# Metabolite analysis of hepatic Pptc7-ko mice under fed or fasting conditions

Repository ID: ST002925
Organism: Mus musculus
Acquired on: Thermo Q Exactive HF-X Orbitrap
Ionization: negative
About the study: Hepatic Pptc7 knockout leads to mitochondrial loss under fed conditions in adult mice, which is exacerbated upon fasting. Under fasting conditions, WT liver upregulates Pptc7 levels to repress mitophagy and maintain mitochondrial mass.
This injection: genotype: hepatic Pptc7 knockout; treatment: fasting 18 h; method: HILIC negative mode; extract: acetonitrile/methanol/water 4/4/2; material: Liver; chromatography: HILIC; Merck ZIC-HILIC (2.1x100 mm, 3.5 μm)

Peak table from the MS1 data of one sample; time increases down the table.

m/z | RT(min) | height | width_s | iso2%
512.790 | 11.68 | 1.9e6 | 8 | -
166.017 | 11.68 | 1.7e6 | 12 | -
332.889 | 11.68 | 1.6e6 | 8 | -
510.027 | 11.68 | 1.5e6 | 4 | -
410.866 | 11.68 | 1.1e6 | 8 | -
275.872 | 11.68 | 9.8e5 | 7 | -
494.780 | 11.68 | 9.1e5 | 6 | -
652.104 | 11.68 | 8.4e5 | 5 | -
530.801 | 11.68 | 7.5e5 | 6 | -
299.101 | 11.68 | 6.4e5 | 4 | -
474.031 | 11.68 | 6.3e5 | 4 | -
572.757 | 11.68 | 5.9e5 | 6 | 95
114.935 | 11.68 | 5.7e5 | 4 | -
398.119 | 11.68 | 5.6e5 | 4 | -
781.254 | 11.69 | 1.7e6 | 4 | -
152.001 | 11.69 | 1.5e6 | 11 | -
91.029 | 11.69 | 9.7e5 | 8 | -
372.013 | 11.69 | 7.5e5 | 4 | -
390.123 | 11.70 | 1.1e6 | 4 | -
261.109 | 11.70 | 6.0e5 | 4 | -
236.910 | 11.71 | 3.2e6 | 8 | -
349.911 | 11.71 | 9.6e5 | 7 | -
248.983 | 11.71 | 8.4e5 | 6 | -
486.671 | 11.71 | 7.9e5 | 3 | -
338.887 | 11.71 | 7.8e5 | 6 | -
174.903 | 11.71 | 5.7e5 | 11 | -
354.872 | 11.71 | 5.2e5 | 8 | -
372.857 | 11.72 | 4.8e6 | 8 | -
313.890 | 11.72 | 4.5e6 | 8 | -
235.913 | 11.72 | 4.4e6 | 9 | 4
426.889 | 11.72 | 4.3e6 | 7 | 14
314.888 | 11.72 | 1.9e6 | 8 | -
409.878 | 11.72 | 1.7e6 | 8 | -
203.067 | 11.72 | 1.5e6 | 5 | -
450.835 | 11.72 | 1.2e6 | 9 | -
174.905 | 11.72 | 6.9e5 | 11 | -
295.879 | 11.73 | 8.2e5 | 7 | -
114.935 | 11.73 | 6.7e5 | 4 | -
252.663 | 11.73 | 6.3e5 | 9 | -
356.898 | 11.73 | 6.1e5 | 6 | -
416.864 | 11.73 | 5.9e5 | 6 | -
88.987 | 11.74 | 3.5e6 | 7 | -
91.029 | 11.74 | 1.1e6 | 22 | -
259.022 | 11.75 | 3.2e6 | 6 | -
486.856 | 11.75 | 2.9e6 | 8 | 17
270.935 | 11.75 | 2.4e6 | 9 | -
504.867 | 11.75 | 1.9e6 | 7 | 21
468.845 | 11.75 | 1.7e6 | 8 | -
432.824 | 11.75 | 1.2e6 | 8 | -
414.134 | 11.75 | 5.3e5 | 3 | -
116.928 | 11.76 | 2.0e6 | 7 | -
336.898 | 11.76 | 1.8e6 | 8 | 14
391.868 | 11.76 | 1.7e6 | 9 | -
442.017 | 11.76 | 1.4e6 | 4 | -
293.891 | 11.76 | 1.3e6 | 7 | -
410.877 | 11.76 | 1.2e6 | 5 | -
492.653 | 11.76 | 1.1e6 | 2 | -
192.911 | 11.76 | 1.0e6 | 8 | -
564.833 | 11.76 | 9.0e5 | 6 | -
337.000 | 11.76 | 8.8e5 | 5 | -
582.844 | 11.76 | 7.5e5 | 6 | -
350.909 | 11.76 | 7.1e5 | 5 | -
229.083 | 11.76 | 6.8e5 | 5 | -
540.044 | 11.76 | 6.4e5 | 2 | -
334.872 | 11.76 | 6.0e5 | 4 | -
370.868 | 11.77 | 3.9e6 | 6 | -
272.883 | 11.77 | 3.0e6 | 7 | -
195.905 | 11.77 | 2.8e6 | 8 | -
347.495 | 11.77 | 2.6e6 | 3 | -
234.921 | 11.77 | 2.0e6 | 9 | -
200.056 | 11.77 | 2.0e6 | 4 | -
554.123 | 11.77 | 1.7e6 | 4 | -
311.901 | 11.77 | 1.5e6 | 7 | -
484.048 | 11.77 | 1.5e6 | 3 | -
600.011 | 11.77 | 1.1e6 | 3 | -
196.903 | 11.77 | 9.2e5 | 8 | -
356.501 | 11.77 | 8.6e5 | 2 | -
208.534 | 11.77 | 7.7e5 | 3 | -
386.484 | 11.77 | 7.3e5 | 2 | -
395.489 | 11.77 | 6.9e5 | 2 | -
317.512 | 11.77 | 6.6e5 | 2 | -
273.883 | 11.77 | 6.1e5 | 7 | -
208.934 | 11.78 | 3.5e6 | 5 | -
233.924 | 11.78 | 3.3e6 | 11 | -
338.490 | 11.78 | 1.9e6 | 3 | -
210.931 | 11.78 | 1.4e6 | 6 | -
430.836 | 11.78 | 9.4e5 | 4 | -
130.956 | 11.78 | 5.8e5 | 7 | -
508.812 | 11.78 | 5.2e5 | 3 | -
294.888 | 11.79 | 5.8e5 | 6 | -
500.022 | 11.79 | 5.7e5 | 4 | -
286.912 | 11.79 | 5.6e5 | 5 | -
314.930 | 11.80 | 7.5e5 | 5 | -
315.927 | 11.80 | 5.9e5 | 4 | -
487.100 | 11.81 | 4.5e6 | 4 | -
292.946 | 11.81 | 3.4e6 | 11 | -
236.953 | 11.81 | 1.2e6 | 4 | -
391.908 | 11.81 | 9.3e5 | 5 | 16
237.950 | 11.81 | 6.9e5 | 4 | -
547.121 | 11.81 | 3.6e6 | 4 | 27
667.064 | 11.81 | 2.8e6 | 5 | 52
334.026 | 11.81 | 2.0e6 | 4 | -
585.077 | 11.81 | 1.1e6 | 4 | -
96.975 | 11.81 | 8.3e5 | 4 | -
333.028 | 11.82 | 4.3e6 | 4 | -
742.068 | 11.82 | 4.1e6 | 4 | 8
620.020 | 11.83 | 1.8e6 | 4 | -
155.946 | 11.83 | 8.1e5 | 11 | -
174.953 | 11.84 | 4.2e6 | 7 | -
633.127 | 11.84 | 2.2e6 | 5 | 11
780.024 | 11.84 | 1.2e6 | 5 | -
272.089 | 11.84 | 8.1e5 | 4 | -
234.975 | 11.84 | 7.9e5 | 12 | -
705.020 | 11.84 | 6.4e5 | 5 | 57
304.061 | 11.84 | 5.4e5 | 4 | -
687.057 | 11.85 | 2.6e6 | 3 | 23
671.084 | 11.85 | 9.1e5 | 4 | 18
343.024 | 11.86 | 4.4e6 | 3 | -
316.059 | 11.86 | 2.3e6 | 4 | -
325.045 | 11.86 | 1.7e6 | 3 | -
335.037 | 11.86 | 1.5e6 | 4 | -
725.013 | 11.86 | 1.5e6 | 3 | 25
709.040 | 11.86 | 5.2e5 | 3 | -
116.024 | 11.87 | 1.4e6 | 27 | -
344.022 | 11.87 | 8.1e5 | 4 | -
157.025 | 11.89 | 1.4e6 | 2 | -
114.935 | 11.89 | 5.3e5 | 10 | -
116.024 | 11.90 | 1.6e6 | 10 | -
85.003 | 11.90 | 8.2e5 | 13 | -
309.087 | 11.91 | 2.6e6 | 5 | -
134.046 | 11.91 | 1.6e6 | 35 | -
347.043 | 11.92 | 1.4e6 | 4 | -
384.999 | 11.92 | 7.2e5 | 4 | -
292.924 | 11.93 | 1.3e6 | 13 | -
289.115 | 11.93 | 5.7e5 | 4 | -
428.878 | 11.94 | 6.3e5 | 15 | -
156.953 | 11.95 | 2.6e6 | 9 | -
368.912 | 11.95 | 1.5e6 | 14 | -
132.945 | 11.95 | 9.8e5 | 13 | -
211.083 | 11.95 | 5.4e5 | 3 | -
330.879 | 11.96 | 2.2e6 | 11 | -
156.508 | 11.96 | 7.4e5 | 8 | -
157.475 | 11.96 | 6.8e5 | 9 | -
252.039 | 11.96 | 6.0e5 | 9 | -
161.963 | 11.96 | 6.0e5 | 9 | -
143.970 | 11.96 | 5.3e5 | 11 | -
156.086 | 11.96 | 5.2e5 | 3 | -
466.889 | 11.97 | 1.5e6 | 12 | 28
390.901 | 11.97 | 9.0e5 | 10 | -
187.001 | 11.97 | 6.4e5 | 9 | -
388.911 | 11.97 | 6.0e5 | 10 | -
144.973 | 11.97 | 5.6e5 | 9 | -
526.833 | 11.98 | 9.8e5 | 8 | -
552.896 | 11.98 | 7.1e5 | 6 | -
408.911 | 11.99 | 1.7e6 | 8 | -
428.856 | 11.99 | 1.7e6 | 11 | -
406.868 | 11.99 | 1.4e6 | 10 | -
506.888 | 11.99 | 1.1e6 | 8 | -
338.929 | 11.99 | 1.0e6 | 7 | -
355.919 | 11.99 | 9.6e5 | 7 | -
454.918 | 11.99 | 9.0e5 | 6 | -
686.811 | 11.99 | 8.1e5 | 6 | -
504.845 | 11.99 | 7.5e5 | 10 | -
602.822 | 11.99 | 7.1e5 | 10 | -
436.906 | 11.99 | 6.4e5 | 7 | -
430.855 | 11.99 | 5.6e5 | 9 | -
646.876 | 12.00 | 4.4e6 | 6 | 46
139.975 | 12.00 | 2.7e6 | 12 | -
744.854 | 12.00 | 1.3e6 | 6 | 52
564.866 | 12.00 | 8.7e5 | 10 | -
356.940 | 12.00 | 8.4e5 | 7 | -
453.896 | 12.00 | 7.8e5 | 7 | 32
588.834 | 12.00 | 6.7e5 | 7 | -
632.901 | 12.00 | 5.8e5 | 7 | -
310.934 | 12.01 | 1.2e6 | 10 | -
308.891 | 12.01 | 6.2e5 | 12 | -
101.023 | 12.01 | 6.0e5 | 108 | -
157.028 | 12.02 | 1.5e6 | 6 | -
532.925 | 12.03 | 3.9e6 | 8 | 26
630.902 | 12.03 | 1.5e6 | 8 | -
289.140 | 12.05 | 9.0e5 | 5 | -
157.094 | 12.05 | 5.8e5 | 4 | -
516.951 | 12.06 | 1.5e6 | 10 | 26
614.928 | 12.06 | 6.8e5 | 8 | -
392.937 | 12.06 | 6.3e5 | 6 | -
327.096 | 12.06 | 6.2e5 | 4 | -
330.956 | 12.06 | 6.0e5 | 18 | -
124.001 | 12.07 | 2.2e6 | 3 | -
141.127 | 12.08 | 6.5e5 | 5 | -
162.939 | 12.09 | 2.8e6 | 7 | -
116.024 | 12.09 | 1.6e6 | 25 | -
134.046 | 12.09 | 1.2e6 | 57 | -
120.037 | 12.09 | 8.4e5 | 26 | -
314.906 | 12.09 | 7.3e5 | 7 | -
239.997 | 12.10 | 9.3e5 | 11 | -
91.029 | 12.10 | 9.0e5 | 6 | -
390.893 | 12.11 | 5.8e5 | 6 | -
156.956 | 12.12 | 6.9e5 | 8 | -
598.954 | 12.13 | 6.9e5 | 7 | -
376.963 | 12.14 | 6.3e5 | 7 | -
140.984 | 12.15 | 2.9e6 | 4 | -
141.428 | 12.15 | 6.5e5 | 4 | -
116.071 | 12.15 | 5.6e5 | 92 | -
500.977 | 12.16 | 2.3e6 | 7 | 16
240.992 | 12.16 | 1.1e6 | 10 | -
582.980 | 12.16 | 1.1e6 | 5 | 19
298.931 | 12.16 | 1.0e6 | 10 | -
278.986 | 12.16 | 7.4e5 | 8 | -
485.003 | 12.17 | 4.1e6 | 7 | 8
567.006 | 12.17 | 1.5e6 | 6 | 16
456.923 | 12.17 | 6.7e5 | 8 | -
225.994 | 12.17 | 6.3e5 | 7 | -
364.960 | 12.17 | 5.5e5 | 6 | -
99.005 | 12.18 | 1.7e6 | 10 | -
154.876 | 12.18 | 9.0e5 | 7 | -
276.942 | 12.18 | 7.4e5 | 9 | -
358.945 | 12.18 | 7.4e5 | 7 | -
222.804 | 12.18 | 7.2e5 | 5 | -
649.009 | 12.18 | 7.2e5 | 4 | -
380.935 | 12.18 | 6.9e5 | 8 | -
127.996 | 12.18 | 5.6e5 | 9 | -
178.972 | 12.19 | 3.8e6 | 13 | -
551.032 | 12.19 | 1.6e6 | 5 | -
181.009 | 12.19 | 1.6e6 | 9 | -
263.012 | 12.19 | 1.1e6 | 7 | -
345.015 | 12.19 | 1.1e6 | 7 | -
360.989 | 12.19 | 1.0e6 | 8 | -
116.971 | 12.19 | 9.9e5 | 12 | -
122.021 | 12.19 | 9.5e5 | 10 | -
260.975 | 12.19 | 8.8e5 | 10 | -
374.919 | 12.19 | 8.0e5 | 11 | -
209.004 | 12.19 | 6.5e5 | 7 | -
291.007 | 12.19 | 6.4e5 | 6 | -
282.958 | 12.19 | 9.8e5 | 7 | -
140.986 | 12.20 | 3.2e6 | 11 | -
141.514 | 12.20 | 6.6e5 | 8 | -
141.428 | 12.23 | 7.2e5 | 5 | -
140.606 | 12.23 | 6.9e5 | 6 | -
141.105 | 12.24 | 7.1e5 | 4 | -
140.928 | 12.25 | 1.1e6 | 3 | -
91.029 | 12.25 | 1.0e6 | 5 | -
123.901 | 12.30 | 5.6e5 | 22 | -
141.123 | 12.31 | 2.5e6 | 7 | -
91.029 | 12.31 | 1.1e6 | 8 | -
154.875 | 12.31 | 9.6e5 | 4 | -
157.116 | 12.31 | 8.0e5 | 6 | -
148.969 | 12.31 | 7.3e5 | 61 | -
147.079 | 12.31 | 6.5e5 | 7 | -
112.985 | 12.32 | 6.7e5 | 361 | -
387.117 | 12.36 | 1.2e6 | 6 | -
88.039 | 12.36 | 8.6e5 | 77 | -
133.013 | 12.40 | 1.2e6 | 8 | -
141.047 | 12.41 | 7.0e5 | 20 | -
76.969 | 12.43 | 6.3e5 | 7 | -
221.060 | 12.44 | 3.2e6 | 6 | 4
202.938 | 12.44 | 2.0e6 | 12 | 37
330.901 | 12.44 | 8.5e5 | 93 | -
337.001 | 12.44 | 6.9e5 | 8 | 47
243.042 | 12.44 | 6.4e5 | 5 | -
253.086 | 12.49 | 3.5e6 | 4 | 4
275.068 | 12.49 | 6.2e5 | 4 | -
103.039 | 12.51 | 1.5e6 | 30 | -
174.946 | 12.52 | 2.6e6 | 127 | -
91.029 | 12.52 | 1.2e6 | 24 | -
82.953 | 12.63 | 2.4e6 | 24 | -
76.969 | 12.67 | 7.3e5 | 18 | -
68.013 | 12.68 | 5.9e5 | 243 | -
96.975 | 12.69 | 9.8e5 | 181 | -
136.990 | 12.74 | 1.7e6 | 22 | -
173.103 | 12.74 | 8.1e5 | 35 | -
140.907 | 12.75 | 1.6e6 | 35 | -
154.876 | 12.75 | 1.3e6 | 16 | -
146.850 | 12.75 | 7.2e5 | 24 | -
141.047 | 12.75 | 5.5e5 | 4 | -
116.024 | 12.80 | 1.2e6 | 45 | 22
124.006 | 12.81 | 1.1e6 | 20 | -
116.928 | 12.82 | 6.4e5 | 38 | -
141.127 | 12.86 | 5.2e5 | 13 | -
222.014 | 12.88 | 4.2e6 | 4 | -
133.013 | 12.88 | 2.1e6 | 41 | -
313.977 | 12.88 | 7.7e5 | 4 | -
355.933 | 12.88 | 7.1e5 | 4 | -
237.988 | 12.88 | 6.2e5 | 5 | -
295.966 | 12.89 | 4.1e6 | 4 | -
373.943 | 12.89 | 9.8e5 | 4 | -
391.954 | 12.89 | 6.5e5 | 4 | -
155.124 | 12.99 | 9.5e5 | 35 | -
140.985 | 13.02 | 9.5e5 | 3 | -
84.950 | 13.03 | 1.1e6 | 38 | -
140.011 | 13.04 | 1.8e6 | 4 | -
103.039 | 13.04 | 1.4e6 | 12 | -
120.037 | 13.04 | 9.2e5 | 39 | -
116.928 | 13.04 | 6.5e5 | 10 | -
154.027 | 13.06 | 1.5e6 | 5 | -
103.039 | 13.15 | 1.4e6 | 3 | -
84.950 | 13.15 | 1.1e6 | 2 | -
252.924 | 13.15 | 1.4e6 | 114 | -
234.914 | 13.15 | 5.6e5 | 87 | -
133.013 | 13.18 | 2.0e6 | 37 | -
423.030 | 13.19 | 6.4e5 | 8 | -
154.876 | 13.20 | 1.6e6 | 49 | -
155.128 | 13.20 | 6.1e5 | 36 | -
155.036 | 13.20 | 5.5e5 | 19 | -
168.042 | 13.21 | 5.8e5 | 6 | -
116.024 | 13.24 | 1.1e6 | 6 | -
84.950 | 13.25 | 1.2e6 | 7 | -
154.965 | 13.25 | 5.8e5 | 19 | -
172.810 | 13.27 | 1.3e6 | 56 | -
232.694 | 13.27 | 6.6e5 | 50 | -
124.006 | 13.31 | 7.2e5 | 3 | -
120.037 | 13.35 | 9.3e5 | 44 | -
76.969 | 13.35 | 8.4e5 | 40 | -
103.039 | 13.37 | 1.4e6 | 18 | -
91.029 | 13.37 | 1.2e6 | 48 | -
154.966 | 13.37 | 5.6e5 | 7 | -
172.916 | 13.37 | 5.5e5 | 41 | -
140.985 | 13.38 | 9.8e5 | 5 | -
194.058 | 13.40 | 6.4e5 | 6 | -
124.006 | 13.41 | 1.2e6 | 6 | -
84.950 | 13.45 | 1.4e6 | 13 | -
140.908 | 13.46 | 9.5e5 | 13 | -
247.049 | 13.47 | 1.2e6 | 7 | -
230.022 | 13.48 | 1.1e6 | 7 | -
76.969 | 13.49 | 7.2e5 | 4 | -
84.950 | 13.51 | 1.2e6 | 2 | -
173.107 | 13.52 | 5.5e5 | 36 | -
136.990 | 13.55 | 2.0e6 | 52 | -
84.950 | 13.57 | 1.4e6 | 5 | -
155.037 | 13.58 | 5.5e5 | 5 | -
140.985 | 13.62 | 9.9e5 | 5 | -
116.024 | 13.67 | 1.1e6 | 97 | -
124.006 | 13.67 | 1.1e6 | 26 | -
172.997 | 13.67 | 5.5e5 | 18 | -
128.034 | 13.68 | 1.0e6 | 34 | -
91.029 | 13.70 | 1.2e6 | 14 | -
140.985 | 13.71 | 8.8e5 | 5 | -
335.902 | 13.74 | 5.8e5 | 97 | -
133.013 | 13.74 | 1.8e6 | 4 | -
155.037 | 13.78 | 5.9e5 | 9 | -
103.039 | 13.79 | 1.5e6 | 21 | -
128.034 | 13.80 | 1.0e6 | 275 | -
116.928 | 13.81 | 7.2e5 | 166 | -
84.950 | 13.82 | 1.3e6 | 4 | -
154.965 | 13.82 | 6.3e5 | 32 | -
172.916 | 13.82 | 5.7e5 | 24 | -
192.042 | 13.89 | 1.1e6 | 7 | -
103.039 | 13.90 | 1.4e6 | 8 | -
155.124 | 13.91 | 9.9e5 | 4 | -
173.102 | 13.91 | 8.7e5 | 4 | -
133.013 | 13.94 | 1.7e6 | 10 | -
84.950 | 13.95 | 1.5e6 | 9 | -
91.029 | 13.95 | 1.2e6 | 17 | -
156.990 | 13.96 | 3.8e6 | 49 | -
124.006 | 13.96 | 1.0e6 | 6 | -
172.998 | 13.96 | 5.6e5 | 32 | -
120.037 | 13.97 | 9.5e5 | 90 | -
140.985 | 13.99 | 1.0e6 | 3 | -
76.969 | 14.08 | 9.1e5 | 18 | -
172.914 | 14.09 | 5.3e5 | 13 | -
155.037 | 14.11 | 5.9e5 | 4 | -
136.990 | 14.15 | 2.1e6 | 33 | -
84.950 | 14.16 | 1.4e6 | 11 | -
91.029 | 14.17 | 1.2e6 | 20 | -
155.035 | 14.17 | 6.3e5 | 26 | -
84.950 | 14.21 | 1.6e6 | 3 | -
236.953 | 14.23 | 2.0e6 | 510 | -
320.057 | 14.23 | 5.6e5 | 5 | -
194.905 | 14.24 | 9.5e5 | 135 | -
122.984 | 14.24 | 9.2e5 | 7 | -
324.083 | 14.24 | 5.6e5 | 6 | -
78.958 | 14.25 | 3.8e6 | 8 | -
88.039 | 14.25 | 6.8e5 | 120 | -
82.953 | 14.26 | 4.6e6 | 431 | -
133.013 | 14.26 | 2.5e6 | 10 | -
84.950 | 14.26 | 1.6e6 | 2 | -
415.991 | 14.26 | 1.2e6 | 6 | 14
140.985 | 14.26 | 9.2e5 | 4 | -
191.019 | 14.26 | 8.2e5 | 12 | -
356.024 | 14.26 | 7.1e5 | 6 | -
245.054 | 14.26 | 6.0e5 | 5 | -
336.898 | 14.27 | 2.1e6 | 506 | -
295.920 | 14.27 | 1.0e6 | 414 | -
155.128 | 14.28 | 6.6e5 | 3 | -
155.124 | 14.30 | 7.7e5 | 8 | -
173.102 | 14.30 | 7.1e5 | 5 | -
133.013 | 14.39 | 1.5e6 | 92 | -
172.917 | 14.41 | 5.9e5 | 28 | -
84.950 | 14.42 | 1.4e6 | 5 | -
76.968 | 14.42 | 7.6e5 | 4 | -
155.036 | 14.43 | 6.9e5 | 30 | -
172.998 | 14.43 | 5.8e5 | 37 | -
140.985 | 14.45 | 9.7e5 | 9 | -
76.969 | 14.46 | 8.9e5 | 17 | -
396.865 | 14.52 | 6.5e5 | 247 | -
91.029 | 14.54 | 9.8e5 | 3 | -
76.969 | 14.54 | 8.3e5 | 3 | -
84.950 | 14.55 | 1.5e6 | 11 | -
134.046 | 14.56 | 1.2e6 | 26 | -
154.967 | 14.57 | 6.5e5 | 28 | -
155.037 | 14.57 | 5.7e5 | 3 | -
